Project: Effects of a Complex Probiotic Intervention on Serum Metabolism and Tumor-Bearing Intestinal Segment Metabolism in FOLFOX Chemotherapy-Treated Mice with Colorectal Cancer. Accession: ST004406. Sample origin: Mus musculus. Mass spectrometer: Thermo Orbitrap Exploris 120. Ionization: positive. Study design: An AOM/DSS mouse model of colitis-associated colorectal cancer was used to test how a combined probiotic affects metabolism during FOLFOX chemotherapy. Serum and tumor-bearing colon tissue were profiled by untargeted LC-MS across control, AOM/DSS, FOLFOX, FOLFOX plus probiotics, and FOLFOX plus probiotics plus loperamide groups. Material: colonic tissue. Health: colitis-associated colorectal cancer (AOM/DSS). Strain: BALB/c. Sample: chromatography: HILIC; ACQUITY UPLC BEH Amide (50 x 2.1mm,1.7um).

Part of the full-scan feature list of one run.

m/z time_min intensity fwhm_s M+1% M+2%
317.193 3.29 6.9e5 8 15 -
157.083 3.29 6.0e5 3 - -
213.123 3.29 5.8e5 6 - -
230.113 3.29 5.2e5 3 - -
156.077 3.29 4.9e5 2 - -
203.150 3.29 4.2e5 4 - -
86.096 3.29 4.2e5 8 - -
205.118 3.29 4.0e5 10 - -
145.108 3.29 3.4e5 18 - -
177.087 3.29 3.3e5 3 - -
86.060 3.29 3.3e5 3 - -
142.134 3.29 3.0e5 7 - -
266.865 3.29 3.0e5 2 - -
357.224 3.29 2.5e5 4 - -
163.050 3.29 2.4e5 6 - -
178.107 3.29 2.2e5 4 - -
229.154 3.29 2.1e5 14 - -
269.160 3.29 2.1e5 7 - -
165.066 3.29 1.9e5 8 - -
147.113 3.29 1.9e5 8 - -
103.123 3.29 1.6e5 3 - -
197.139 3.29 1.5e5 8 - -
160.133 3.29 1.5e5 9 - -
312.192 3.29 1.3e5 4 - -
144.927 3.30 1.8e6 3 - -
250.891 3.30 9.3e5 3 - -
227.114 3.30 7.6e5 3 - -
203.139 3.30 4.9e5 2 - -
184.920 3.30 4.8e5 3 - -
188.128 3.30 4.4e5 3 - -
180.978 3.30 1.7e5 3 - -
345.947 3.31 1.6e6 3 - -
216.022 3.31 1.3e6 4 - -
279.975 3.31 1.2e6 3 - -
361.978 3.31 8.2e5 3 - -
385.940 3.31 7.8e5 2 - -
451.911 3.31 5.8e5 2 - -
174.011 3.31 4.6e5 3 - -
122.071 3.31 3.3e5 5 - -
144.047 3.31 3.0e5 6 - -
266.923 3.31 2.9e5 9 - -
239.983 3.31 2.8e5 5 - -
467.942 3.31 2.8e5 4 - -
155.081 3.31 1.9e5 3 - -
387.235 3.31 1.9e5 3 - -
321.986 3.32 1.5e6 4 - -
256.014 3.32 8.1e5 3 - -
202.969 3.32 7.4e5 5 - -
247.004 3.32 3.7e5 16 - -
120.966 3.32 2.6e5 7 - -
348.926 3.32 1.7e5 5 - -
562.930 3.33 2.4e6 3 12 -
620.971 3.33 2.3e6 3 - -
422.049 3.33 1.8e6 3 - -
376.942 3.33 1.7e6 4 - -
597.010 3.33 1.7e6 3 - -
298.025 3.33 1.6e6 3 - -
540.948 3.33 1.6e6 3 13 -
458.945 3.33 1.5e6 3 - -
644.932 3.33 1.5e6 3 - -
520.919 3.33 1.4e6 4 - -
516.987 3.33 1.3e6 3 - -
622.951 3.33 1.2e6 3 - -
542.927 3.33 1.2e6 4 - -
578.961 3.33 1.1e6 3 - -
144.985 3.33 1.1e6 5 - -
586.891 3.33 1.1e6 4 - -
518.966 3.33 1.1e6 3 - -
146.019 3.33 1.0e6 4 - -
390.994 3.33 9.9e5 3 - -
702.974 3.33 9.0e5 3 - -
484.885 3.33 8.3e5 9 - -
726.936 3.33 7.1e5 2 - -
626.910 3.33 6.6e5 3 - -
522.924 3.33 6.2e5 4 - -
472.997 3.33 6.0e5 3 - -
706.932 3.33 5.8e5 3 - -
520.945 3.33 5.6e5 5 - -
544.906 3.33 5.6e5 6 - -
633.978 3.33 5.5e5 3 - -
447.990 3.33 5.5e5 3 - -
668.894 3.33 5.4e5 3 - -
254.982 3.33 5.2e5 4 - -
728.914 3.33 5.2e5 3 - -
177.037 3.33 5.1e5 3 - -
732.873 3.33 5.0e5 3 - -
588.870 3.33 5.0e5 6 - -
650.870 3.33 4.8e5 7 - -
730.894 3.33 4.7e5 3 - -
137.045 3.33 4.7e5 3 - -
366.975 3.33 4.5e5 3 - -
670.872 3.33 4.5e5 3 - -
566.888 3.33 4.4e5 7 - -
544.881 3.33 4.3e5 7 - -
378.921 3.33 4.2e5 5 - -
708.914 3.33 3.8e5 3 - -
308.933 3.33 3.8e5 4 - -
380.027 3.33 3.8e5 4 - -
192.014 3.33 3.8e5 3 - -
710.891 3.33 3.6e5 3 - -
734.851 3.33 3.1e5 8 - -
272.956 3.33 3.1e5 4 - -
242.961 3.33 3.0e5 5 - -
672.852 3.33 2.9e5 7 - -
876.874 3.33 2.7e5 3 - -
639.915 3.33 2.7e5 3 - -
135.003 3.33 2.6e5 4 - -
660.964 3.33 2.5e5 3 - -
280.092 3.33 2.1e5 3 - -
305.157 3.33 2.1e5 4 - -
794.872 3.33 2.0e5 3 - -
446.011 3.34 1.9e6 3 - -
404.001 3.34 1.5e6 3 - -
504.888 3.34 1.4e6 6 - -
155.056 3.34 1.3e6 3 - -
469.972 3.34 1.1e6 3 - -
449.969 3.34 1.1e6 3 - -
528.014 3.34 9.6e5 3 - -
158.030 3.34 9.5e5 3 - -
460.924 3.34 9.1e5 5 - -
551.975 3.34 8.5e5 3 - -
646.911 3.34 8.2e5 3 - -
624.930 3.34 7.4e5 3 - -
648.891 3.34 7.2e5 4 - -
529.993 3.34 6.7e5 3 - -
270.977 3.34 6.7e5 3 - -
493.933 3.34 6.4e5 4 - -
471.951 3.34 6.4e5 4 - -
482.906 3.34 6.2e5 6 - -
365.987 3.34 6.1e5 3 - -
435.056 3.34 6.0e5 3 - -
704.954 3.34 5.9e5 3 - -
564.909 3.34 5.9e5 4 - -
511.969 3.34 5.8e5 4 - -
602.922 3.34 5.7e5 3 - -
427.963 3.34 5.6e5 3 - -
533.951 3.34 5.3e5 4 - -
509.966 3.34 5.3e5 2 - -
628.888 3.34 5.1e5 8 - -
294.938 3.34 5.1e5 5 - -
595.952 3.34 5.0e5 5 - -
531.972 3.34 4.5e5 3 - -
617.934 3.34 4.1e5 5 - -
573.970 3.34 4.0e5 3 - -
575.936 3.34 3.8e5 3 - -
555.933 3.34 3.6e5 4 - -
699.936 3.34 3.5e5 3 - -
679.934 3.34 3.3e5 3 - -
615.955 3.34 3.2e5 3 - -
763.916 3.34 3.2e5 6 - -
198.022 3.34 3.1e5 3 - -
701.916 3.34 3.1e5 3 - -
593.972 3.34 3.1e5 3 - -
847.897 3.34 3.0e5 3 - -
106.971 3.34 3.0e5 7 - -
723.897 3.34 2.5e5 3 - -
626.883 3.34 2.4e5 3 - -
90.976 3.34 2.3e5 4 - -
172.979 3.34 2.2e5 3 - -
390.936 3.34 2.1e5 3 - -
816.854 3.34 2.0e5 3 - -
878.855 3.34 1.9e5 3 - -
271.973 3.34 1.7e5 3 - -
400.903 3.35 2.0e6 8 - -
164.029 3.35 1.2e6 4 - -
785.898 3.35 2.6e5 4 - -
269.993 3.35 2.3e5 6 - -
426.987 3.35 2.1e5 4 - -
116.082 3.36 2.2e6 7 - -
318.900 3.36 2.0e6 9 - -
462.878 3.36 9.2e5 9 - -
296.918 3.36 7.3e5 9 - -
208.938 3.36 4.2e5 9 - -
246.032 3.36 2.9e5 3 - -
424.864 3.38 2.3e6 9 - -
462.902 3.38 7.8e5 9 - -
568.868 3.38 4.4e5 8 - -
402.882 3.39 2.4e6 9 - -
570.847 3.39 1.9e6 5 11 -
654.829 3.39 1.7e6 5 - -
632.847 3.39 1.6e6 5 - -
486.864 3.39 1.5e6 9 12 -
118.061 3.39 1.4e6 8 - -
526.883 3.39 1.4e6 5 14 -
508.846 3.39 1.3e6 5 - -
464.882 3.39 1.2e6 5 - -
676.811 3.39 1.1e6 5 31 -
716.830 3.39 1.0e6 6 23 -
524.903 3.39 8.2e5 6 - -
630.868 3.39 8.1e5 8 - -
884.793 3.39 7.9e5 5 36 -
968.776 3.39 7.3e5 5 - -
528.849 3.39 7.0e5 9 - -
486.840 3.39 6.8e5 7 - -
380.899 3.39 6.8e5 9 - -
652.849 3.39 6.7e5 8 - -
822.792 3.39 6.6e5 5 - -
614.811 3.39 6.2e5 6 - -
698.794 3.39 6.2e5 5 - -
906.775 3.39 6.0e5 5 - -
1052.758 3.39 5.9e5 5 - -
610.862 3.39 5.8e5 5 - -
530.828 3.39 5.7e5 7 - -
694.847 3.39 5.6e5 5 - -
252.928 3.39 5.0e5 8 - -
262.981 3.39 4.7e5 15 - -
782.774 3.39 4.6e5 5 - -
760.793 3.39 4.3e5 6 - -
853.792 3.39 4.3e5 4 - -
778.829 3.39 3.6e5 5 - -
125.021 3.39 3.3e5 3 - -
658.774 3.39 3.2e5 5 - -
309.986 3.39 3.1e5 7 - -
438.859 3.39 3.1e5 10 - -
712.870 3.39 3.0e5 4 - -
692.867 3.39 2.9e5 8 - -
780.799 3.39 2.6e5 7 - -
358.918 3.39 1.7e5 10 - -
446.846 3.40 2.0e6 9 - -
548.864 3.40 1.4e6 5 - -
592.829 3.40 1.1e6 5 14 -
800.810 3.40 9.8e5 4 30 -
266.098 3.40 8.7e5 3 - -
546.886 3.40 8.6e5 9 - -
738.811 3.40 7.5e5 5 - -
506.867 3.40 7.0e5 7 - -
674.832 3.40 5.5e5 5 - -
552.810 3.40 5.3e5 6 - -
798.832 3.40 5.3e5 5 - -
736.832 3.40 5.1e5 5 - -
358.892 3.40 4.9e5 5 - -
590.850 3.40 4.8e5 9 - -
411.010 3.40 4.3e5 9 - -
990.756 3.40 4.3e5 5 - -
1074.740 3.40 3.9e5 4 - -
796.852 3.40 3.9e5 5 - -
882.814 3.40 3.9e5 6 - -
758.816 3.40 3.2e5 9 - -
351.996 3.40 3.1e5 9 - -
568.842 3.40 3.0e5 8 - -
904.795 3.40 2.9e5 8 - -
932.703 3.40 2.8e5 7 - -
714.850 3.40 2.8e5 8 - -
372.887 3.40 2.7e5 12 - -
844.774 3.40 2.6e5 5 - -
441.891 3.40 2.6e5 9 - -
696.815 3.40 2.4e5 7 - -
720.774 3.40 2.1e5 6 - -
880.835 3.40 2.1e5 8 - -
509.841 3.40 1.5e5 5 - -
329.007 3.41 4.3e5 15 - -
937.773 3.41 3.5e5 4 - -
608.886 3.41 2.9e5 8 - -
928.755 3.41 2.8e5 4 - -
1032.748 3.41 2.8e5 5 - -
636.792 3.41 2.7e5 9 - -
895.783 3.41 2.5e5 4 - -
864.782 3.41 2.3e5 5 - -
375.957 3.41 2.2e5 8 - -
926.780 3.41 1.6e5 4 - -
948.765 3.41 1.6e5 7 - -
462.820 3.41 1.5e5 5 - -
203.139 3.42 8.6e5 4 - -
290.884 3.42 8.1e5 11 - -
250.892 3.42 6.0e5 14 - -
425.859 3.42 3.3e5 9 - -
966.794 3.42 2.2e5 5 - -
1050.779 3.42 2.0e5 4 - -
820.814 3.42 1.8e5 4 - -
655.827 3.42 1.6e5 7 - -
319.895 3.43 9.2e5 11 - -
633.845 3.43 2.1e5 5 - -
344.984 3.43 2.1e5 5 - -
204.123 3.44 8.9e5 9 - -
274.274 3.44 5.1e5 16 - -
356.856 3.44 4.5e5 9 - -
359.888 3.44 4.4e5 11 - -
132.085 3.44 3.3e5 4 - -
205.118 3.44 3.3e5 8 - -
335.926 3.44 3.3e5 11 - -
401.898 3.44 2.3e5 10 - -
132.087 3.44 1.8e5 4 - -
426.987 3.44 1.5e5 12 - -
267.107 3.44 1.3e5 10 - -
187.108 3.45 1.6e6 3 - -
144.102 3.45 1.2e6 4 - -
371.924 3.45 6.8e5 4 - -
132.070 3.45 6.0e5 6 - -
210.133 3.45 5.3e5 11 - -
274.187 3.45 2.5e5 3 - -
477.888 3.45 2.3e5 3 - -
246.156 3.45 2.2e5 11 - -
645.878 3.45 2.0e5 3 - -
561.896 3.45 1.9e5 2 - -
389.974 3.45 1.8e5 3 - -
539.914 3.45 1.8e5 3 - -
667.861 3.45 1.6e5 4 - -
129.113 3.45 1.6e5 8 - -
499.896 3.45 1.5e5 3 - -
227.139 3.45 1.5e5 3 - -
224.128 3.45 1.4e5 14 - -
495.937 3.45 1.4e5 4 - -
331.932 3.46 1.1e6 3 - -
129.066 3.46 9.1e5 7 - -
265.960 3.46 6.3e5 3 - -
307.970 3.46 5.8e5 3 - -
347.963 3.46 5.1e5 3 - -
437.896 3.46 4.9e5 3 - -
120.003 3.46 3.9e5 4 - -
189.179 3.46 3.3e5 34 - -
413.935 3.46 3.2e5 3 - -
182.092 3.46 3.1e5 7 - -
415.914 3.46 2.4e5 3 - -
453.927 3.46 2.4e5 3 - -
288.202 3.46 1.8e5 3 - -
416.909 3.46 1.4e5 4 - -
159.996 3.46 1.4e5 4 - -
477.914 3.46 1.4e5 3 - -
116.082 3.48 1.7e6 7 - -
130.097 3.48 1.3e6 11 6 -
132.071 3.48 4.8e5 4 - -
125.082 3.48 3.4e5 7 - -
76.039 3.48 2.9e5 7 - -
332.193 3.48 2.7e5 3 - -
132.066 3.48 2.4e5 11 - -
157.097 3.48 1.7e5 5 - -
350.937 3.48 1.4e5 7 - -
396.848 3.48 1.4e5 6 - -
99.055 3.49 1.5e6 5 - -
281.149 3.49 8.5e5 3 - -
190.144 3.49 6.8e5 4 - -
131.081 3.49 4.6e5 5 - -
102.066 3.49 4.0e5 11 - -
246.119 3.49 3.1e5 4 - -
295.934 3.49 2.6e5 15 - -
229.962 3.49 2.0e5 11 - -
127.098 3.49 1.8e5 11 - -
76.076 3.49 1.5e5 11 - -
244.129 3.50 2.2e6 3 10 -
166.053 3.50 9.8e5 5 - -
160.097 3.50 4.3e5 11 - -
127.123 3.50 4.3e5 12 - -
119.118 3.50 3.6e5 11 - -
230.084 3.50 3.3e5 3 - -
75.055 3.50 3.0e5 11 - -
129.102 3.50 2.3e5 14 - -
130.159 3.50 1.9e5 13 - -
74.071 3.50 1.9e5 11 - -
210.017 3.50 1.8e5 3 - -
156.102 3.50 1.3e5 3 - -
253.923 3.51 3.4e5 11 - -
189.970 3.51 2.8e5 11 - -
184.920 3.51 2.6e5 11 - -
270.156 3.51 2.5e5 5 - -
212.974 3.51 2.5e5 3 - -
190.992 3.51 2.2e5 4 - -
125.107 3.51 2.1e5 17 - -
384.150 3.51 1.7e5 9 - -
252.967 3.51 1.4e5 3 - -
168.065 3.51 1.4e5 3 - -
248.149 3.51 1.3e5 13 - -
206.048 3.52 6.8e5 3 - -
275.135 3.52 2.3e5 4 - -
335.869 3.52 1.4e5 11 - -
111.055 3.52 1.3e5 13 - -
180.978 3.52 1.3e5 13 - -
230.113 3.53 1.7e6 3 - -
120.065 3.53 1.7e6 10 5 -
174.087 3.53 1.5e6 9 7 -
142.134 3.53 8.8e5 10 - -
246.108 3.53 8.1e5 5 - -
215.139 3.53 5.0e5 5 - -
227.114 3.53 4.3e5 14 - -
288.166 3.53 3.3e5 3 - -
332.095 3.53 2.4e5 3 - -
199.119 3.53 2.0e5 6 - -
257.124 3.53 2.0e5 13 - -
124.087 3.53 1.7e5 7 - -
354.077 3.53 1.7e5 3 - -
137.045 3.53 1.4e5 13 - -
310.113 3.53 1.3e5 7 - -
253.014 3.54 1.9e6 5 - -
213.022 3.54 1.5e6 5 - -
160.108 3.54 1.1e6 3 - -
256.094 3.54 1.0e6 6 10 -
273.043 3.54 1.0e6 5 - -
295.025 3.54 9.6e5 4 - -
101.071 3.54 9.4e5 5 - -
318.986 3.54 9.3e5 4 - -
279.050 3.54 8.0e5 3 - -
379.007 3.54 7.4e5 4 - -
231.108 3.54 5.0e5 4 - -
255.145 3.54 4.9e5 4 - -
120.011 3.54 4.9e5 4 - -
278.076 3.54 4.0e5 3 - -
88.021 3.54 3.9e5 3 - -
289.187 3.54 3.9e5 5 - -
175.108 3.54 3.0e5 5 - -
400.989 3.54 2.9e5 3 - -
102.055 3.54 2.8e5 9 - -
